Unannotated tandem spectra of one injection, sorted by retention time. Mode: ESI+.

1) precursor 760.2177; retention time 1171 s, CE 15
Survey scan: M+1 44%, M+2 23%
147.066:32 221.084:33 222.086:16 251.846:10 266.999:10 281.051:100 282.051:50 283.049:32 283.055:10 326.966:13 327.965:16 341.018:36 342.021:22 343.017:19 355.069:13 356.070:10 357.068:11 415.033:13 430.087:10 431.084:11 504.107:11 760.215:11

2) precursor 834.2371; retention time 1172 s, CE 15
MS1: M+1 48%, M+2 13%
147.067:15 149.043:16 207.034:15 221.084:55 222.085:17 223.080:11 266.999:32 267.999:13 281.051:89 282.046:13 282.054:32 283.047:18 326.966:20 341.018:25 342.017:24 343.015:18 355.068:100 356.069:61 357.067:38 402.982:14 429.086:10 834.243:19

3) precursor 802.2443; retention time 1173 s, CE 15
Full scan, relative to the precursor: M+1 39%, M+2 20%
135.117:28 184.079:30 190.195:100 225.092:15 225.132:13 273.808:10 276.713:22 296.124:15 353.270:11 356.064:15 418.208:17 428.694:11 504.459:16 506.605:13 549.996:10 749.775:12 753.238:11 762.299:15 774.635:19 775.408:21 777.697:17 794.519:21

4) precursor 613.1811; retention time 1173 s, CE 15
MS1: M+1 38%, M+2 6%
222.084:24 223.081:28 266.999:48 267.996:23 268.002:23 268.997:54 269.999:15 281.048:55 283.046:31 328.964:24 355.066:33 356.071:55 357.064:52 357.070:100 357.244:17 358.059:18 358.071:33 402.975:17 403.983:22 418.028:15 527.191:20 613.183:15

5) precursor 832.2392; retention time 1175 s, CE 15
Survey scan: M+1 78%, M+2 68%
147.066:18 149.043:8 207.032:18 221.084:49 222.086:12 266.999:33 281.051:69 282.055:15 299.059:6 326.967:11 341.011:11 341.018:20 342.023:6 343.017:5 355.070:100 356.071:35 357.067:13 400.985:11 415.037:17 429.090:7 455.533:6 832.238:8

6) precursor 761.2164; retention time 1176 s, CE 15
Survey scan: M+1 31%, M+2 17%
147.065:27 149.046:15 207.033:32 208.036:25 221.085:32 222.082:21 281.045:39 281.052:100 282.049:57 282.058:15 283.049:89 284.051:32 285.043:16 341.011:15 341.016:31 342.018:15 343.016:50 356.069:16 357.064:20 400.983:15 431.083:19 432.089:21

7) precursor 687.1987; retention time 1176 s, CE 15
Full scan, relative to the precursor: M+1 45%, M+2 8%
207.032:63 208.034:22 209.032:27 221.084:33 223.082:21 267.001:25 281.050:21 282.051:22 283.049:28 326.985:29 341.018:53 342.015:36 343.015:100 355.073:42 356.069:30 357.069:32 402.981:25 429.090:23 430.087:37 431.088:78 432.087:22 687.200:21

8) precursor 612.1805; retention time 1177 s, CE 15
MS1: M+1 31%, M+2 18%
147.068:16 221.084:64 223.084:11 234.828:38 250.970:19 266.998:75 267.997:28 268.978:10 268.995:40 281.051:55 282.052:24 283.048:31 355.067:87 356.068:100 356.077:26 357.068:80 358.062:19 400.983:23 401.983:22 402.984:25 491.052:10 612.186:11

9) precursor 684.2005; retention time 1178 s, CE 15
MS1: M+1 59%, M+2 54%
147.065:21 149.044:7 207.032:26 208.031:6 221.084:31 266.999:29 268.002:6 281.050:29 324.987:11 341.018:100 342.017:32 343.014:19 355.070:35 356.069:6 357.067:9 400.984:15 401.986:6 429.088:53 430.088:17 430.098:5 431.086:12 684.201:17

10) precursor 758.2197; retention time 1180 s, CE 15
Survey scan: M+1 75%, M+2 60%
147.066:24 149.046:9 207.032:18 221.084:23 265.020:6 266.999:11 281.051:100 282.051:31 283.045:9 283.053:9 299.061:7 324.986:6 326.965:15 341.017:43 342.018:9 355.071:14 356.069:5 415.036:23 416.037:7 429.087:16 503.104:8 758.214:12

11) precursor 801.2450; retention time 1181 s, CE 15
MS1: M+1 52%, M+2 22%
111.044:17 149.046:21 154.124:32 184.074:100 292.226:23 300.916:18 342.015:25 355.869:21 409.414:27 410.372:19 411.351:21 421.665:20 523.482:23 567.010:39 577.840:42 674.820:18 687.320:19 699.493:22 740.563:24 773.643:32 781.858:25 785.771:36

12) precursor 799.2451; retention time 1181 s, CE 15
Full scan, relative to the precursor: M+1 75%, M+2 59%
155.097:72 184.076:100 227.108:63 328.967:71 341.021:28 357.064:40 357.162:60 370.249:39 393.334:28 484.744:28 499.154:32 508.436:37 509.427:35 512.426:33 525.469:45 610.381:39 622.543:32 663.979:90 763.675:45 771.631:40 772.624:35 781.728:33

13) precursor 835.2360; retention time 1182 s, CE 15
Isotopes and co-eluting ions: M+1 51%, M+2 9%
147.066:17 207.029:18 221.083:85 222.085:22 265.018:15 267.000:40 267.994:15 268.999:18 281.049:85 282.048:31 283.048:57 284.050:22 326.964:23 341.018:19 342.022:18 355.066:88 355.079:18 356.065:41 356.076:29 357.067:100 358.062:32 358.071:27

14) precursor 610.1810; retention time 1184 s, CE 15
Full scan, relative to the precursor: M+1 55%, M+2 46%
147.065:21 207.032:7 221.084:47 250.968:7 266.999:62 267.998:11 268.995:10 281.051:64 281.058:14 282.051:13 326.964:13 341.018:7 355.068:100 356.069:30 356.076:13 357.064:16 357.073:8 384.953:8 400.983:23 401.987:7 415.040:8 610.186:7

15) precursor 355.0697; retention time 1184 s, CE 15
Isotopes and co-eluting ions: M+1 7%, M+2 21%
179.109:16 185.075:20 218.159:28 224.935:24 236.950:27 241.087:16 250.973:60 252.965:20 266.991:20 266.999:100 268.003:31 268.998:24 269.981:16 271.002:15 279.175:18 303.192:18 324.324:15 324.984:26 325.984:28 329.006:16 339.192:17 341.019:29

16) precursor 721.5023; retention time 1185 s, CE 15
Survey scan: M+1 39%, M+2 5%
135.117:95 215.181:100 241.866:52 245.223:52 252.123:66 255.231:75 273.226:68 341.013:84 388.059:59 388.773:48 393.152:55 440.731:70 521.095:73 535.154:59 550.561:98 551.338:86 641.490:52 653.634:91 693.402:50 697.405:73 698.393:75 706.488:48

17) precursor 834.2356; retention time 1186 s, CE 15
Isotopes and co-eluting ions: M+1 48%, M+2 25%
147.065:16 207.031:16 221.084:48 222.083:22 222.089:13 266.995:17 267.000:25 267.997:16 268.994:16 281.052:100 282.051:23 283.045:38 326.967:18 341.018:24 355.069:98 356.070:88 357.060:21 357.072:25 400.985:14 415.037:12 574.141:20 834.239:29

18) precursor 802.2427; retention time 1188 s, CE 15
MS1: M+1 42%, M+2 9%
109.118:86 184.075:71 186.079:75 275.277:63 283.262:53 309.272:100 333.760:69 349.027:49 357.080:53 448.369:63 470.570:55 502.860:88 531.394:61 556.490:55 599.506:78 652.820:63 721.589:63 737.361:57 760.712:49 768.114:69 775.653:75 787.313:65

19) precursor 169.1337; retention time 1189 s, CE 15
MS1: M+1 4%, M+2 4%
110.061:100 112.083:60 153.067:50 154.067:65 169.133:52

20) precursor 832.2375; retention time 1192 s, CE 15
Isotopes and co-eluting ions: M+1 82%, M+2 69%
147.063:6 147.067:10 149.045:8 205.965:7 207.030:13 221.083:35 222.085:14 267.000:21 281.051:71 282.053:13 283.048:8 326.966:8 341.013:19 341.021:10 342.016:6 355.069:100 356.070:27 357.069:14 415.037:11 429.086:7 503.106:7 832.239:11

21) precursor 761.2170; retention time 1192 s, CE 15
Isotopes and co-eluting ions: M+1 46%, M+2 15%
147.066:24 149.063:26 207.031:29 208.030:22 209.029:21 221.085:61 222.084:21 223.080:34 281.051:100 282.050:80 282.056:22 283.045:57 283.052:44 284.054:30 328.962:27 341.018:66 342.014:35 343.013:43 357.064:36 417.034:51 431.080:36 761.219:23

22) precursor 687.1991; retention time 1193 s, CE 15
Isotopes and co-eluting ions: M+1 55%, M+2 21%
147.065:17 207.031:15 221.082:48 222.085:18 223.081:20 266.997:18 268.996:20 281.050:18 341.006:13 341.019:60 342.018:88 343.016:100 344.015:19 356.071:17 357.066:33 401.978:13 402.982:14 429.088:15 430.087:28 431.084:37 432.085:24 687.197:12

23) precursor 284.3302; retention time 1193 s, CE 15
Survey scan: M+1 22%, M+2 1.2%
107.085:7 167.163:5 178.960:10 178.966:7 178.972:7 178.983:7 199.119:8 200.898:10 215.200:7 221.068:5 222.937:32 223.932:5 229.203:6 232.123:5 245.174:7 250.965:52 251.965:22 252.960:9 267.002:14 269.227:8 270.185:9 284.332:100

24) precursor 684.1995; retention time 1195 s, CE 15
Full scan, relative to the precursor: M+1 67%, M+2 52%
147.066:19 207.032:34 208.032:6 221.084:37 222.084:10 266.999:23 281.050:23 324.986:11 325.986:6 341.017:100 342.010:11 342.020:19 343.014:17 355.069:37 356.070:13 357.067:9 400.984:8 429.088:46 430.095:7 431.080:6 431.091:5 684.197:9

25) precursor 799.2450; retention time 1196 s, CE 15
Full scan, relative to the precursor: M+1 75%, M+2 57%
107.087:54 114.890:50 184.070:100 206.128:49 253.219:61 264.266:49 284.057:51 401.406:61 504.418:74 506.457:56 524.469:54 525.378:54 544.899:63 545.125:56 547.320:72 635.890:65 695.427:61 733.444:77 748.654:58 763.412:75 773.643:51 774.663:70

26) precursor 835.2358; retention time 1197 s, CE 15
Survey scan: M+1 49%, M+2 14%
147.066:43 208.036:19 221.083:74 222.083:30 222.089:20 223.084:29 266.998:25 268.999:22 281.051:77 282.052:36 283.049:61 326.964:20 341.022:16 342.019:21 355.069:100 356.063:26 356.072:83 357.064:75 357.075:31 358.067:19 835.229:25 835.245:18

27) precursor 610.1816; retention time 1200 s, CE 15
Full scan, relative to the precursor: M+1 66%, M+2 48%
100.996:6 147.066:23 149.044:7 221.085:52 222.086:5 223.083:6 250.968:5 266.998:62 267.999:16 268.997:14 281.050:53 282.052:14 285.008:5 326.967:13 328.965:5 355.068:100 355.076:23 356.069:36 357.066:31 400.984:26 401.988:10 402.981:6

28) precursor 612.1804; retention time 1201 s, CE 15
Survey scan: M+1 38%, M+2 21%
104.849:100 106.852:22 147.068:16 148.066:17 153.090:8 221.085:56 222.087:25 250.969:14 266.995:26 267.001:19 268.998:44 281.051:73 282.051:24 283.050:19 355.068:46 356.073:44 357.067:69 358.071:11 401.985:15 402.982:19 417.037:9 612.173:12

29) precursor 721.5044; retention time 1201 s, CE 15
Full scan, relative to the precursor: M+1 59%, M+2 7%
114.891:5 114.895:7 117.070:5 134.028:58 137.100:6 143.107:100 213.914:4 246.783:6 327.078:7 383.975:5 394.859:9 416.971:6 486.329:8 536.803:5 570.514:4 603.862:5 654.912:6 686.131:6 692.380:10 694.606:7 707.179:7 708.761:15

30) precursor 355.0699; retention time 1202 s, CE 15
156.080:29 193.063:43 246.186:34 247.189:28 250.963:42 250.968:100 252.984:31 264.988:49 267.000:36 267.008:35 267.870:40 268.000:28 285.006:66 286.201:44 296.938:35 297.295:50 312.212:46 324.990:97 325.981:34 326.956:40 326.988:50 341.008:31

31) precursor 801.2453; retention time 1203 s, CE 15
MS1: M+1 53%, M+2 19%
104.881:81 271.872:54 303.671:70 307.851:80 345.260:63 415.460:75 418.904:81 458.888:55 499.293:95 526.313:86 576.999:56 663.945:61 696.843:65 699.999:61 718.237:100 719.452:77 727.822:70 732.195:60 750.652:79 754.834:60 758.038:77 787.615:86

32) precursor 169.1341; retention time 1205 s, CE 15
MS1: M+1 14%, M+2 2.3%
123.062:64 131.087:90 136.093:68 151.086:100

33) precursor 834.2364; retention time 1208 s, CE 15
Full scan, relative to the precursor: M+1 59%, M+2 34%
149.046:16 207.032:31 221.085:52 222.086:20 267.002:16 268.000:15 268.999:13 281.050:76 282.052:32 283.048:31 326.964:13 341.015:17 341.022:15 342.019:29 343.019:17 355.070:100 356.070:58 357.064:49 357.076:12 358.069:11 415.034:16 834.243:25

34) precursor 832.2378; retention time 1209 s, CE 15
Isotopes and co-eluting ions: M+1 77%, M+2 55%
147.066:10 149.044:9 207.032:17 208.033:5 221.085:42 222.085:6 266.995:13 267.002:17 268.001:6 281.052:58 282.049:13 299.061:6 326.967:14 341.018:26 342.017:8 355.069:100 356.072:22 357.067:16 415.040:6 429.089:8 503.105:5 832.233:8

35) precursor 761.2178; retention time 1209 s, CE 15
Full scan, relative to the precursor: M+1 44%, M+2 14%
147.065:35 149.045:17 207.032:20 221.087:25 222.083:19 267.999:16 281.048:76 281.055:46 282.052:74 283.048:100 327.968:20 341.015:50 342.018:28 343.013:42 355.070:23 356.068:30 357.072:18 416.035:15 417.030:32 504.112:15 505.110:18 761.223:16

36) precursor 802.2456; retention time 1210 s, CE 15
112.898:36 114.893:100 177.016:36 178.871:51 184.073:79 244.786:38 267.209:55 279.983:40 287.034:64 313.209:38 339.297:64 357.068:38 438.389:40 456.201:43 503.315:51 533.451:70 546.350:60 550.592:62 665.417:49 723.434:57 788.523:62 800.620:55

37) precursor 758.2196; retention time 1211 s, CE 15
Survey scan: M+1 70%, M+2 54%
147.066:19 207.033:15 221.084:21 222.086:5 266.998:12 281.051:100 282.052:27 283.048:15 326.968:11 341.018:47 342.019:14 343.016:6 355.069:21 357.066:5 415.037:15 416.038:7 429.086:11 430.086:8 503.105:15 504.107:5 505.106:5 758.221:9

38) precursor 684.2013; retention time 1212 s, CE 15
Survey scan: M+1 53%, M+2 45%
147.066:28 207.034:40 208.034:7 221.084:57 222.086:10 266.998:37 268.997:7 281.052:22 324.988:20 341.017:100 342.018:34 343.017:20 355.068:30 355.075:11 356.071:11 400.986:9 402.979:7 429.089:46 430.083:8 430.091:17 431.086:15 684.201:14

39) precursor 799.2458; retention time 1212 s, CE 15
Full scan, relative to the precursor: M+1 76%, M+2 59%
147.067:94 153.089:65 196.145:76 215.132:57 289.042:73 442.035:69 449.156:76 481.427:57 530.814:76 552.499:57 553.515:71 582.915:71 602.212:100 660.335:59 685.217:57 706.072:53 710.583:86 718.552:84 724.405:67 749.499:67 782.648:67 784.762:57

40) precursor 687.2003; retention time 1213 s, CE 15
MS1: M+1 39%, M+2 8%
147.066:29 207.034:69 209.029:18 221.086:67 222.086:26 223.078:36 266.996:18 267.999:22 281.052:28 283.048:21 341.018:78 342.018:59 343.015:100 344.018:31 355.075:26 357.066:35 430.092:69 431.080:55 431.090:38 432.084:43 433.082:22 687.203:32

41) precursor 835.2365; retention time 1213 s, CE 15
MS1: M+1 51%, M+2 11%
147.064:50 221.083:53 222.085:19 223.082:29 225.040:14 266.998:26 267.005:16 268.000:37 268.999:23 281.052:88 282.049:39 283.051:52 300.168:51 328.966:14 341.019:33 342.023:17 343.014:54 344.010:17 355.071:80 356.071:100 357.068:91 835.228:29

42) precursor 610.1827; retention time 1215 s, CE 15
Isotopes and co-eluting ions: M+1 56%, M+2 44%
147.066:24 207.033:7 221.084:46 222.086:7 248.988:6 266.998:69 267.998:18 281.051:58 282.055:7 283.046:4 285.009:5 326.967:14 355.070:100 356.068:36 356.081:8 357.067:22 384.954:6 400.985:15 401.980:5 401.989:5 506.915:12 610.178:5

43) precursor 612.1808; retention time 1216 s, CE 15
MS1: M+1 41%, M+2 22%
209.030:12 221.084:44 222.086:30 223.081:18 250.970:10 251.964:10 266.995:31 267.996:25 268.002:19 268.993:17 281.048:33 282.048:34 283.046:15 283.053:12 327.964:17 355.072:48 356.066:42 357.067:100 358.073:12 400.982:10 401.985:18 402.983:18

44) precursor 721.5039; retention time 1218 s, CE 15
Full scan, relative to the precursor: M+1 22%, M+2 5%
112.895:100 175.096:75 184.080:45 218.911:80 248.208:39 283.145:68 283.257:41 298.280:41 311.316:43 353.189:64 372.666:55 446.221:61 446.345:64 453.422:64 477.280:48 573.750:80 587.393:48 644.510:48 679.362:43 703.386:50 721.503:78 721.513:69

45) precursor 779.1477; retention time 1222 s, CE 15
129.101:16 227.201:17 232.170:16 246.279:17 301.186:45 325.764:13 331.743:12 367.971:13 454.360:16 482.585:30 510.451:13 513.204:14 521.456:18 541.284:14 553.546:12 590.363:15 605.386:16 631.974:19 646.439:22 693.163:16 746.882:13 779.151:100

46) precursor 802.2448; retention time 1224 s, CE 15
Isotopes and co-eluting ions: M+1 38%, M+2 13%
149.063:28 176.874:37 181.086:30 252.231:38 268.980:33 341.803:30 343.015:37 356.226:27 469.448:32 476.871:30 490.956:29 511.156:44 516.991:36 517.317:31 577.085:27 649.466:100 650.444:37 654.568:78 667.441:42 685.469:33 686.325:71 743.506:41

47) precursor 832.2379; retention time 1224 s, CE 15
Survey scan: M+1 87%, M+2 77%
147.063:9 147.068:10 149.044:10 207.033:13 208.031:6 221.085:52 222.087:9 266.999:23 267.999:6 281.051:74 282.050:30 283.049:13 341.014:18 342.018:14 355.070:100 356.070:36 357.065:14 400.983:6 415.033:8 429.088:8 503.106:7 832.239:23

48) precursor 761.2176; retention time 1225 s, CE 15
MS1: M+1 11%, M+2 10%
147.067:21 184.074:9 207.034:12 221.086:28 222.085:17 223.081:11 267.002:9 281.052:100 282.051:46 283.049:38 284.049:19 285.050:9 328.966:14 341.011:12 342.018:30 343.016:28 344.018:10 355.073:16 357.065:21 415.039:20 417.035:14 761.213:21

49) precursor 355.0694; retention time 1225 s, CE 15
103.076:21 125.002:24 130.156:25 157.091:34 179.964:16 198.126:18 206.996:14 224.919:18 237.286:100 251.970:16 267.005:33 267.998:16 268.994:14 269.038:14 269.166:30 310.199:26 325.986:22 338.342:16 340.179:15 341.022:18 342.205:37 344.981:21

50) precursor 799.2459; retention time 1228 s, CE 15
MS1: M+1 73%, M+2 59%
101.923:64 114.145:61 147.008:54 151.099:50 162.130:85 170.014:100 184.073:70 348.358:60 426.840:90 576.831:60 615.394:51 660.133:96 671.336:60 674.655:50 691.688:76 698.713:55 739.877:56 756.095:51 758.532:65 769.406:50 770.522:50 771.944:52

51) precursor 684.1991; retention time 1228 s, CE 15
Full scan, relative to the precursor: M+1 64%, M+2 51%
147.066:20 207.030:27 207.036:7 221.081:21 221.086:26 266.997:28 281.050:30 324.984:14 341.017:100 342.017:38 343.011:9 343.018:8 355.071:28 356.072:11 357.067:8 400.984:14 401.986:13 429.088:56 430.084:12 430.095:12 431.085:20 684.202:10

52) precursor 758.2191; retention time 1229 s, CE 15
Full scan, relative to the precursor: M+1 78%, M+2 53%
147.066:25 149.045:8 207.033:19 221.081:14 221.087:14 222.085:7 266.997:10 281.051:100 282.046:9 282.054:29 283.050:13 326.964:18 341.017:50 342.012:7 355.069:21 415.036:15 416.039:9 417.038:7 429.086:12 503.108:11 758.213:7 758.227:10

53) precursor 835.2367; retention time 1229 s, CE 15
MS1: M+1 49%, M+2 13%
148.066:20 149.060:17 207.030:30 221.084:71 222.087:28 223.080:34 225.043:22 266.998:26 268.998:45 281.049:78 282.052:24 283.047:60 284.048:37 341.017:36 355.070:100 356.064:24 356.073:19 357.065:70 357.078:20 358.066:42 402.980:22 835.235:27

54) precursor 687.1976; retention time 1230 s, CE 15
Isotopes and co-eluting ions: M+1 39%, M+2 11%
147.066:38 209.032:48 221.084:52 222.086:40 223.079:26 225.041:25 266.998:33 268.993:32 281.047:40 283.048:37 326.983:23 341.018:100 342.013:50 342.019:70 343.014:99 344.016:34 355.072:49 357.066:24 430.092:51 431.086:41 432.084:34 687.198:46

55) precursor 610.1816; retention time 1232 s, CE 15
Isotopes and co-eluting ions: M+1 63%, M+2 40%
147.065:21 207.030:5 221.084:54 266.993:18 266.999:63 267.995:6 268.003:8 268.998:6 281.050:56 282.052:17 283.052:6 326.966:7 328.963:8 350.076:6 355.069:100 356.072:35 357.068:20 400.983:24 401.981:6 402.988:7 415.037:11 610.189:9

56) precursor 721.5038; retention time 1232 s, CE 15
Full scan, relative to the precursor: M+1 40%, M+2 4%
114.897:64 117.114:49 180.105:53 205.123:70 212.851:70 247.241:47 312.195:64 373.102:47 379.347:66 425.356:74 446.381:64 490.259:47 523.441:60 527.327:100 662.536:55 665.169:57 665.687:49 680.402:47 685.627:53 690.333:68 706.499:55 721.502:51

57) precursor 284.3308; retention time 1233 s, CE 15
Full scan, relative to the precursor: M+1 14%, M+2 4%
110.072:3 146.097:4 153.068:6 155.088:4 169.061:3 182.879:5 191.156:5 211.058:3 222.941:5 226.219:6 226.274:3 240.229:3 246.726:6 250.963:7 250.985:4 252.942:4 252.955:3 255.184:4 266.999:7 268.002:3 280.140:4 284.330:100

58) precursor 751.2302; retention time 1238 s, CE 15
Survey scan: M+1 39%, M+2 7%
109.101:33 135.116:49 199.110:33 214.253:54 283.258:100 284.266:61 296.337:44 305.052:36 306.067:48 322.258:38 464.375:61 474.388:39 517.423:98 558.720:38 600.217:38 719.582:56 722.476:46 733.432:67 734.193:36 735.173:39 749.506:39 751.237:90

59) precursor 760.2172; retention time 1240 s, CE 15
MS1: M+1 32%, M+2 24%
147.066:54 149.044:12 207.031:24 208.033:23 221.083:54 266.995:15 281.051:100 282.052:65 283.047:83 299.061:17 326.966:21 341.016:59 342.018:39 343.015:36 355.064:13 355.072:19 416.034:19 417.031:14 503.109:14 504.106:16 505.106:22 760.219:27

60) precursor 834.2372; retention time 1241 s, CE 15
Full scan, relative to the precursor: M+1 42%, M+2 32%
147.067:26 148.067:11 207.033:28 221.084:45 222.084:22 267.000:28 281.051:100 282.051:39 283.049:13 291.354:16 341.016:17 342.021:21 355.068:76 355.074:39 356.068:52 356.076:29 357.066:63 357.075:22 358.065:14 415.031:13 429.082:13 834.248:23

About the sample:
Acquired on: Waters SYNAPT G2-S
